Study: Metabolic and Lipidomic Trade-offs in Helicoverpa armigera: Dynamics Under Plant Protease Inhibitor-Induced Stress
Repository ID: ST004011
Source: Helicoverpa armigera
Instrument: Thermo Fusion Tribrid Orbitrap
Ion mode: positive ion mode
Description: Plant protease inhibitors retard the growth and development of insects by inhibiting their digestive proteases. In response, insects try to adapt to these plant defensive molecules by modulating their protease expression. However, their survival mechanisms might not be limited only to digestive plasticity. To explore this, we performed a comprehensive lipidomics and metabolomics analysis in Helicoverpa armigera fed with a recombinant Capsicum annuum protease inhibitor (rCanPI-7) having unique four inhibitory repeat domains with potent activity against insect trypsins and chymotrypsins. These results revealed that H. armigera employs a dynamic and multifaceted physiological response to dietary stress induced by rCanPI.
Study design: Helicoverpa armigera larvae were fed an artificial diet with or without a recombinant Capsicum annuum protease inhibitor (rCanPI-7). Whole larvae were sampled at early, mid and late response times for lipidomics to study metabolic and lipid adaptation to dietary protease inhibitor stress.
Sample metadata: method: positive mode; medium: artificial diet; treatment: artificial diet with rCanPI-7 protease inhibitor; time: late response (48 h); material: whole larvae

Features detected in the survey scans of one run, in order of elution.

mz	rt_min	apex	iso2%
816.571	5.71	1.5e5	-
394.329	5.71	1.5e5	-
796.528	5.71	1.2e5	-
386.324	5.71	1.1e5	-
391.333	5.71	7.2e4	-
627.321	5.71	6.9e4	-
780.542	5.74	6.1e5	10
662.365	5.74	6.0e5	-
225.147	5.74	5.3e5	-
425.338	5.74	4.6e5	-
373.307	5.74	3.5e5	-
559.333	5.74	3.1e5	-
419.328	5.74	2.8e5	-
515.370	5.74	2.5e5	-
752.503	5.74	2.3e5	-
774.516	5.74	2.3e5	-
231.209	5.74	2.2e5	-
355.261	5.74	1.9e5	-
409.344	5.74	1.5e5	-
357.276	5.74	1.5e5	-
369.276	5.74	1.4e5	-
546.412	5.74	1.4e5	-
497.359	5.74	1.3e5	-
343.261	5.74	1.2e5	-
411.323	5.74	1.2e5	-
381.276	5.74	1.0e5	-
834.579	5.74	9.2e4	-
327.230	5.74	9.2e4	-
275.199	5.74	8.6e4	-
303.230	5.74	8.5e4	-
341.245	5.74	8.2e4	-
289.214	5.74	8.1e4	-
472.375	5.74	8.1e4	-
287.198	5.74	7.3e4	-
622.449	5.74	7.2e4	-
315.230	5.74	6.7e4	-
670.506	5.77	6.3e5	-
828.599	5.77	5.6e5	16
553.325	5.77	5.3e5	-
554.438	5.77	1.3e5	-
641.478	5.77	1.1e5	-
445.365	5.77	1.0e5	-
607.453	5.77	8.8e4	-
467.276	5.80	3.7e5	-
319.188	5.80	2.9e5	-
525.318	5.80	2.3e5	-
489.258	5.80	2.1e5	-
961.601	5.80	1.1e5	-
1005.707	5.80	8.7e4	-
645.338	5.80	8.1e4	-
496.336	5.80	7.9e4	-
873.549	5.80	7.7e4	-
785.496	5.80	7.4e4	-
957.649	5.83	4.4e5	-
559.407	5.83	3.8e5	-
736.516	5.83	2.5e5	-
421.251	5.83	1.8e5	-
538.382	5.83	1.8e5	-
723.548	5.83	1.3e5	-
705.537	5.83	9.5e4	-
806.550	5.83	8.3e4	-
770.492	5.83	7.6e4	-
688.401	5.83	6.9e4	-
549.315	5.86	1.4e6	7
629.435	5.86	5.3e5	-
784.573	5.86	5.1e5	-
626.480	5.86	4.4e5	-
565.290	5.86	2.9e5	-
571.371	5.86	2.9e5	-
960.678	5.86	2.4e5	-
910.562	5.86	2.3e5	-
441.249	5.86	2.0e5	-
589.443	5.86	1.4e5	-
509.237	5.86	1.3e5	-
692.490	5.86	1.1e5	-
1189.633	5.86	9.6e4	-
347.313	5.86	8.0e4	-
743.556	5.86	7.1e4	-
1023.756	5.89	5.9e5	28
423.378	5.89	2.7e5	-
730.992	5.89	2.5e5	-
1184.970	5.89	2.1e5	-
423.338	5.89	1.7e5	-
308.293	5.89	1.6e5	-
542.318	5.89	1.5e5	-
315.266	5.89	1.3e5	-
1195.642	5.89	1.3e5	-
313.287	5.89	1.2e5	-
395.252	5.89	1.1e5	-
265.251	5.89	9.6e4	-
745.529	5.89	9.4e4	-
685.461	5.89	6.6e4	-
325.287	5.93	7.9e5	-
337.287	5.93	7.6e5	-
257.225	5.93	7.4e5	-
395.240	5.93	5.7e5	-
271.240	5.93	5.5e5	-
393.349	5.93	5.4e5	-
355.297	5.93	5.3e5	-
465.370	5.93	5.2e5	-
341.282	5.93	5.0e5	-
395.365	5.93	4.9e5	-
269.224	5.93	4.6e5	-
283.240	5.93	4.4e5	-
255.209	5.93	4.4e5	-
447.266	5.93	4.1e5	-
297.256	5.93	4.0e5	-
411.359	5.93	3.9e5	-
740.547	5.93	3.9e5	-
365.318	5.93	3.5e5	-
323.271	5.93	3.5e5	-
299.235	5.93	3.4e5	-
367.297	5.93	3.2e5	-
591.360	5.93	3.1e5	-
295.240	5.93	3.1e5	-
353.318	5.93	2.8e5	-
341.318	5.93	2.8e5	-
309.255	5.93	2.7e5	-
281.224	5.93	2.7e5	-
349.287	5.93	2.7e5	-
327.266	5.93	2.6e5	-
311.271	5.93	2.6e5	-
313.250	5.93	2.5e5	-
379.333	5.93	2.5e5	-
640.474	5.93	2.5e5	-
301.250	5.93	2.5e5	-
275.235	5.93	2.4e5	-
287.235	5.93	2.4e5	-
343.297	5.93	2.3e5	-
559.443	5.93	2.2e5	-
243.209	5.93	1.9e5	-
367.355	5.93	1.9e5	-
339.302	5.93	1.9e5	-
267.209	5.93	1.9e5	-
541.343	5.93	1.9e5	-
229.193	5.93	1.8e5	-
285.219	5.93	1.7e5	-
329.282	5.93	1.7e5	-
259.240	5.93	1.6e5	-
245.225	5.93	1.5e5	-
259.204	5.93	1.5e5	-
829.538	5.93	1.5e5	-
299.271	5.93	1.3e5	-
633.467	5.93	1.3e5	-
381.349	5.93	1.3e5	-
359.328	5.93	1.3e5	-
353.281	5.93	1.3e5	-
363.302	5.93	1.3e5	-
241.193	5.93	1.2e5	-
335.271	5.93	1.2e5	-
560.439	5.93	1.2e5	-
261.219	5.93	1.1e5	-
253.193	5.93	1.1e5	-
357.313	5.93	1.0e5	-
385.365	5.93	9.2e4	-
271.204	5.93	9.0e4	-
645.430	5.93	8.8e4	-
807.554	5.93	7.0e4	-
291.230	5.93	6.9e4	-
455.166	5.93	6.6e4	-
624.479	5.96	1.2e6	-
543.328	5.96	8.9e5	-
466.326	5.96	8.5e5	-
582.454	5.96	3.9e5	-
327.302	5.96	3.2e5	-
423.375	5.96	2.6e5	-
532.433	5.96	2.1e5	-
395.324	5.96	2.0e5	-
417.306	5.96	1.9e5	-
359.292	5.96	1.6e5	-
488.308	5.96	1.5e5	-
560.354	5.96	1.5e5	-
458.397	5.96	1.3e5	-
285.256	5.96	1.2e5	-
441.388	5.96	1.1e5	-
227.178	5.96	1.1e5	-
489.311	5.96	1.1e5	-
1184.300	5.96	1.1e5	-
1065.696	5.96	9.6e4	-
377.229	5.96	8.2e4	-
915.517	5.96	7.9e4	-
289.251	5.96	7.9e4	-
500.407	5.96	7.7e4	-
615.383	5.96	7.6e4	-
381.313	5.96	7.6e4	-
606.468	5.96	7.1e4	-
708.477	5.99	3.4e5	-
686.464	5.99	3.3e5	-
1185.303	5.99	2.0e5	-
921.484	5.99	1.3e5	-
379.245	5.99	1.3e5	-
682.439	5.99	1.3e5	-
1044.744	5.99	1.1e5	-
441.385	5.99	8.4e4	-
393.224	5.99	7.4e4	-
572.391	6.02	3.4e5	-
1049.699	6.02	2.6e5	24
696.521	6.02	2.0e5	-
534.413	6.02	1.8e5	-
566.293	6.02	1.1e5	-
1185.637	6.02	1.0e5	-
538.428	6.05	2.6e5	-
423.346	6.05	1.9e5	-
701.506	6.05	9.2e4	-
311.183	6.05	9.1e4	-
586.370	6.05	9.0e4	-
651.417	6.05	7.1e4	-
408.306	6.08	7.4e5	-
562.479	6.08	6.9e5	6
468.342	6.08	2.2e5	-
424.279	6.08	9.4e4	-
648.386	6.08	7.3e4	-
730.488	6.11	3.2e5	-
652.495	6.11	1.4e5	-
643.440	6.11	7.8e4	-
870.601	6.11	6.6e4	-
664.452	6.14	2.8e5	-
872.546	6.14	1.2e5	-
735.440	6.14	1.1e5	-
811.526	6.14	6.7e4	-
642.438	6.18	2.2e5	-
494.402	6.18	2.2e5	-
608.470	6.18	1.1e5	-
834.521	6.18	1.1e5	-
656.507	6.18	1.1e5	-
414.301	6.18	6.6e4	-
685.511	6.21	1.4e5	-
615.456	6.21	1.0e5	-
721.532	6.24	1.2e5	-
661.461	6.24	9.5e4	-
450.376	6.27	1.4e5	-
685.331	6.27	8.5e4	-
564.444	6.30	8.7e4	-
409.412	6.33	2.2e5	-
372.345	6.33	2.0e5	-
394.326	6.33	1.7e5	-
836.536	6.36	3.8e5	11
620.425	6.36	1.9e5	-
411.305	6.36	1.1e5	-
420.882	6.36	7.8e4	-
633.433	6.36	7.7e4	-
424.894	6.36	6.7e4	-
645.466	6.36	6.7e4	-
544.432	6.39	9.5e5	-
439.354	6.39	8.2e5	6
530.344	6.39	3.7e5	-
546.412	6.39	1.8e5	-
551.367	6.39	1.8e5	-
409.344	6.39	1.3e5	-
357.313	6.39	9.7e4	-
520.417	6.39	9.3e4	-
403.333	6.39	9.1e4	-
530.417	6.39	8.7e4	-
339.302	6.39	8.6e4	-
310.308	6.39	8.5e4	-
483.341	6.39	7.9e4	-
442.422	6.39	7.9e4	-
517.364	6.39	6.7e4	-
537.331	6.42	4.3e5	-
543.412	6.42	3.8e5	-
598.412	6.42	1.8e5	-
576.399	6.48	2.6e5	-
409.290	6.48	2.1e5	-
431.381	6.48	1.8e5	-
455.331	6.48	1.6e5	-
611.420	6.48	1.6e5	-
518.311	6.48	1.4e5	-
430.361	6.48	1.3e5	-
424.279	6.48	9.5e4	-
453.327	6.48	8.7e4	-
367.279	6.48	7.2e4	-
362.300	6.48	6.6e4	-
852.531	6.51	1.2e5	-
476.391	6.51	8.9e4	-
566.885	6.51	7.7e4	-
634.872	6.51	6.7e4	-
830.549	6.54	8.5e5	-
554.386	6.54	3.4e5	-
589.407	6.54	2.6e5	-
430.911	6.54	1.4e5	-
498.898	6.54	8.5e4	-
1090.740	6.54	8.1e4	-
537.388	6.57	9.1e5	7
560.464	6.57	2.3e5	-
553.362	6.57	1.6e5	-
559.443	6.57	1.4e5	-
876.584	6.57	1.2e5	-
565.361	6.60	7.5e5	5
532.374	6.60	4.8e5	-
543.379	6.60	2.3e5	-
854.571	6.60	1.7e5	-
413.317	6.60	9.0e4	-
1046.714	6.63	1.5e5	23
549.315	6.66	7.2e5	-
832.558	6.66	4.1e5	-
567.394	6.66	3.9e5	-
325.308	6.66	2.4e5	-
328.319	6.66	2.2e5	-
351.323	6.66	1.4e5	-
565.289	6.66	1.3e5	-
362.924	6.66	8.3e4	-
226.950	6.66	7.7e4	-
1116.756	6.66	7.7e4	34
334.308	6.66	6.8e4	-
637.302	6.66	6.8e4	-
552.399	6.69	8.3e5	5
510.361	6.69	5.5e5	-
1002.688	6.69	3.6e5	18
723.548	6.69	1.4e5	-
571.371	6.69	1.2e5	-
529.324	6.69	1.0e5	-
293.245	6.69	8.1e4	-
810.545	6.72	4.0e5	-
363.248	6.72	1.3e5	-
512.376	6.72	8.1e4	-
958.662	6.76	6.0e5	17
545.381	6.76	3.8e5	-
488.347	6.76	2.3e5	-
511.280	6.79	2.0e5	-
579.267	6.79	9.7e4	-
490.363	6.79	9.4e4	-
456.402	6.82	1.3e6	5
914.636	6.82	9.1e5	17
788.532	6.82	7.9e5	-
647.253	6.82	3.3e5	-
1072.729	6.82	2.2e5	22
381.334	6.82	1.6e5	-
671.482	6.82	1.5e5	-
523.870	6.82	1.4e5	-
687.476	6.82	1.2e5	-
828.557	6.82	1.1e5	-
565.250	6.82	1.0e5	-
962.693	6.82	8.6e4	-
546.385	6.82	8.6e4	-
685.461	6.82	7.6e4	-
836.536	6.85	1.1e6	-
415.339	6.85	5.6e5	-
642.297	6.85	4.3e5	-
450.376	6.85	4.1e5	-
835.524	6.85	2.3e5	-
852.531	6.85	2.1e5	-
471.305	6.85	2.1e5	-
918.667	6.85	1.8e5	-
433.349	6.85	1.8e5	-
547.240	6.85	1.2e5	-
682.521	6.85	1.1e5	-
578.415	6.85	1.0e5	-
745.529	6.85	9.9e4	-
654.490	6.85	7.9e4	-
680.505	6.85	7.8e4	-
640.512	6.85	7.7e4	-
870.609	6.88	7.4e5	15
613.440	6.88	4.5e5	-
608.485	6.88	4.3e5	-
574.381	6.88	4.0e5	-
945.481	6.88	2.7e5	-
573.448	6.88	2.5e5	-
523.318	6.88	2.2e5	-
591.458	6.88	2.0e5	-
967.463	6.88	2.0e5	15
635.422	6.88	1.5e5	-
989.445	6.88	1.1e5	-
523.356	6.88	1.1e5	-
794.490	6.88	9.9e4	-
631.451	6.88	8.4e4	-
635.409	6.88	7.9e4	-
626.496	6.88	7.6e4	-
923.499	6.92	1.1e6	-
703.521	6.92	1.0e6	7
766.519	6.92	7.2e5	-
725.503	6.92	7.2e5	-
940.525	6.92	4.0e5	-
615.456	6.92	3.0e5	-
772.508	6.92	2.0e5	-
966.624	6.92	1.9e5	-
613.479	6.92	1.5e5	-
770.492	6.92	1.4e5	-
629.343	6.92	1.2e5	-
637.438	6.92	9.6e4	-
727.519	6.92	9.3e4	-
549.373	6.92	9.2e4	-
499.266	6.92	8.8e4	-
630.454	6.92	7.5e4	-
687.527	6.92	7.5e4	-
875.564	6.92	7.2e4	-
812.539	6.95	1.5e6	-
744.506	6.95	9.6e5	-
826.584	6.95	7.7e5	15
406.326	6.95	7.5e5	-
834.520	6.95	4.7e5	-
685.511	6.95	3.7e5	-
1028.703	6.95	3.6e5	18
874.641	6.95	3.2e5	-
747.485	6.95	2.9e5	-
985.680	6.95	2.6e5	-
557.453	6.95	2.1e5	-
695.366	6.95	1.9e5	-
669.336	6.95	1.8e5	-
284.293	6.95	1.7e5	-
542.318	6.95	1.7e5	-
